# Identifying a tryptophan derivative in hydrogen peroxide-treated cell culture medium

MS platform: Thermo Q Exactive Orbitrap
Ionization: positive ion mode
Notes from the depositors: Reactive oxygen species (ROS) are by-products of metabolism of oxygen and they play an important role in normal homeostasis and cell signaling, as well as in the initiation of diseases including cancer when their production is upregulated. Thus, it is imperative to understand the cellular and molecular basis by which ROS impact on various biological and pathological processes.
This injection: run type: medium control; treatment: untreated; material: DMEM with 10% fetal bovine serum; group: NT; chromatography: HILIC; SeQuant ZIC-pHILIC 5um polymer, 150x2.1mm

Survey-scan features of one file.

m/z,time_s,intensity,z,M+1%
355.301,223,3.5e4,-,-
145.032,223,3.2e4,-,-
130.159,223,3.2e4,-,-
207.122,223,2.7e4,-,-
195.074,224,2.4e5,-,-
195.058,224,1.0e5,-,-
195.270,224,5.3e4,-,-
208.117,224,3.7e4,-,-
257.099,224,3.3e4,-,-
152.016,225,3.0e5,-,-
176.070,225,4.9e4,-,-
129.066,227,5.2e4,-,-
221.169,227,5.1e4,-,-
163.061,227,4.5e4,-,-
271.318,227,4.4e4,-,-
189.123,227,2.8e4,-,-
222.052,228,2.7e5,1,7
110.060,229,4.0e4,-,-
270.314,230,2.4e5,-,-
252.143,230,1.0e5,-,-
122.097,230,2.9e4,-,-
225.947,233,1.0e5,-,-
303.924,233,3.3e4,-,-
167.993,234,3.2e5,1,4
223.949,234,2.6e5,-,-
235.117,234,2.1e5,-,-
138.066,234,1.2e5,-,-
212.039,234,6.0e4,-,-
146.081,234,4.2e4,-,-
270.941,234,3.0e4,-,-
153.065,234,2.8e4,-,-
173.071,237,4.3e4,-,-
243.087,237,3.0e4,-,-
137.071,238,2.7e4,-,-
147.055,241,1.0e5,-,-
120.056,241,9.2e4,-,-
107.071,241,5.8e4,-,-
157.170,241,4.3e4,-,-
175.086,244,3.0e4,-,-
151.063,245,7.7e4,-,-
168.083,245,3.2e4,-,-
169.126,246,1.4e5,1,10
175.107,246,6.5e4,-,-
332.330,246,3.2e4,-,-
132.065,246,2.6e4,-,-
151.032,248,3.3e5,1,5
172.006,248,1.2e5,-,-
151.131,248,6.4e4,-,-
173.078,248,4.4e4,-,-
131.083,248,3.2e4,-,-
168.163,248,2.6e4,-,-
180.101,249,5.4e4,-,-
84.056,252,2.9e5,-,-
122.071,252,2.1e5,-,-
113.071,252,1.7e5,-,-
137.082,252,1.6e5,-,-
85.077,252,1.5e5,-,-
75.056,252,1.3e5,-,-
87.056,252,1.2e5,-,-
128.082,252,1.0e5,-,-
103.087,252,1.0e5,-,-
136.087,252,1.0e5,-,-
304.914,252,9.5e4,-,-
117.066,252,9.1e4,-,-
154.097,252,8.2e4,-,-
152.081,252,6.7e4,-,-
151.063,252,6.3e4,-,-
242.283,252,5.4e4,-,-
142.097,252,5.3e4,-,-
100.051,252,5.2e4,-,-
170.092,252,5.0e4,-,-
163.098,252,4.7e4,-,-
193.108,252,4.7e4,-,-
187.003,252,4.0e4,-,-
156.076,252,3.5e4,-,-
164.093,252,3.5e4,-,-
138.102,252,3.3e4,-,-
150.102,252,3.3e4,-,-
153.077,252,3.2e4,-,-
108.056,252,3.1e4,-,-
175.097,252,2.9e4,-,-
165.077,252,2.6e4,-,-
144.950,253,1.3e5,-,-
133.097,253,8.5e4,-,-
146.947,253,5.8e4,-,-
181.108,256,3.5e5,-,-
344.927,256,2.2e5,1,7
302.916,256,2.1e5,-,-
86.061,256,1.7e5,-,-
161.071,256,1.1e5,-,-
206.138,256,3.5e4,-,-
298.096,258,2.8e5,-,-
174.022,258,1.9e5,1,6
103.955,258,1.8e5,-,-
322.846,258,1.3e5,-,-
219.898,258,1.1e5,-,-
221.896,258,8.7e4,-,-
265.959,258,7.9e4,-,-
147.012,258,7.5e4,-,-
134.081,258,5.5e4,-,-
